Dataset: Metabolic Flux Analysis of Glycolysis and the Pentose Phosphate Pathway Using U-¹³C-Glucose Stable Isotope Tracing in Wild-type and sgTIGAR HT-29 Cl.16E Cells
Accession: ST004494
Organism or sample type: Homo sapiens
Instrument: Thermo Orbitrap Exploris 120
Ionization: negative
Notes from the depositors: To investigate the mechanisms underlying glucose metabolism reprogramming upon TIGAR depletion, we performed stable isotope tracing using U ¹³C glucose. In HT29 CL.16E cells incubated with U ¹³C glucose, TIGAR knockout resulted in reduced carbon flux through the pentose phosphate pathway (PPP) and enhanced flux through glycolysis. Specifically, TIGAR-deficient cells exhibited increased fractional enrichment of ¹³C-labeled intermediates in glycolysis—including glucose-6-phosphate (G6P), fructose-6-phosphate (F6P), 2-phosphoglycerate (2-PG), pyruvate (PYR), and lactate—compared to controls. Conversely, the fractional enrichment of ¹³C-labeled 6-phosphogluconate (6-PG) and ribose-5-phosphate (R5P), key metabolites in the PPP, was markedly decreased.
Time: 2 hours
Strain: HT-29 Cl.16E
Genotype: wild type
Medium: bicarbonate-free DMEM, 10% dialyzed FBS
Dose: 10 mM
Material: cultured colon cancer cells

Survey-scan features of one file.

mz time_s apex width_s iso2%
933.942 96 1.8e5 4 -
152.911 97 1.5e6 1 -
401.899 97 1.5e6 4 -
141.017 97 1.3e6 3 -
486.876 97 1.1e6 4 -
197.906 97 8.0e5 4 -
370.147 97 2.7e5 4 -
688.779 97 2.4e5 4 -
858.734 97 2.1e5 2 -
205.083 97 1.8e5 4 -
225.927 97 1.1e6 1 -
571.854 97 9.3e5 4 -
817.017 97 8.6e5 4 -
748.013 97 6.7e5 4 13
241.899 97 6.4e5 4 -
656.831 97 6.4e5 4 -
502.850 97 5.9e5 4 -
663.035 97 5.0e5 4 -
203.087 97 4.2e5 4 -
741.809 97 4.1e5 4 -
892.224 97 3.6e5 4 -
807.246 97 3.5e5 4 -
199.902 97 3.4e5 2 -
332.895 97 2.2e5 4 -
648.065 97 2.1e5 4 -
826.786 97 2.1e5 4 -
231.944 97 1.7e6 4 -
901.994 97 5.4e5 4 11
73.030 97 2.8e5 25 -
417.873 97 4.4e5 4 -
134.047 97 2.0e5 37 -
200.908 97 1.8e5 4 -
152.911 98 1.2e6 2 -
168.989 98 7.8e5 6 -
334.978 98 6.2e5 2 -
246.901 98 2.1e5 4 -
74.025 98 1.7e5 9 -
209.944 98 2.7e5 1 -
336.973 98 2.3e5 2 -
120.032 98 2.0e5 4 -
171.885 98 3.2e5 2 -
217.878 98 2.1e5 2 -
119.947 99 1.8e5 1 -
143.991 99 3.5e5 2 -
168.989 100 5.6e5 2 -
153.067 100 3.9e5 6 23
85.029 101 3.3e5 4 -
129.019 101 2.5e5 1 -
235.070 101 3.6e5 5 -
116.929 101 4.1e5 4 -
85.004 101 3.0e5 3 -
158.082 101 2.7e5 6 -
238.045 102 4.0e5 5 -
143.991 102 3.6e5 1 -
112.052 103 3.2e5 3 -
143.991 104 4.1e5 2 -
116.929 104 4.2e5 3 -
85.004 104 3.2e5 2 -
168.989 105 5.4e5 5 -
119.947 106 3.0e5 11 -
178.051 106 2.6e5 5 -
116.929 107 3.7e5 3 -
85.004 108 3.6e5 4 -
143.991 109 4.9e5 2 -
116.929 110 3.7e5 2 -
136.007 111 4.5e5 2 -
163.018 111 6.2e5 2 -
116.929 111 3.3e5 5 -
119.947 111 2.4e5 2 -
73.030 111 1.8e5 1 -
143.991 112 4.6e5 5 -
136.007 112 4.5e5 1 -
247.996 112 2.2e5 4 -
236.004 112 3.0e5 3 -
73.030 113 1.8e5 2 -
119.947 114 2.0e5 4 -
112.052 114 3.4e5 15 -
87.045 115 1.9e5 3 -
186.114 116 4.3e5 5 -
116.929 116 3.0e5 1 -
85.004 116 3.1e5 4 -
87.045 116 2.2e5 2 -
143.991 117 5.1e5 2 -
116.929 117 3.1e5 3 -
168.989 118 4.0e5 2 -
85.004 120 3.1e5 4 -
143.991 120 5.3e5 4 -
168.989 120 3.9e5 2 -
119.947 120 2.1e5 4 -
267.074 121 4.1e5 5 -
143.991 121 5.8e5 1 -
168.989 122 3.7e5 2 -
85.004 124 3.5e5 4 -
143.991 125 6.1e5 5 -
234.976 125 4.4e5 28 -
305.023 125 4.2e5 30 -
387.026 125 3.0e5 27 -
119.947 125 2.4e5 5 -
283.029 125 2.0e5 18 -
85.004 126 3.1e5 3 -
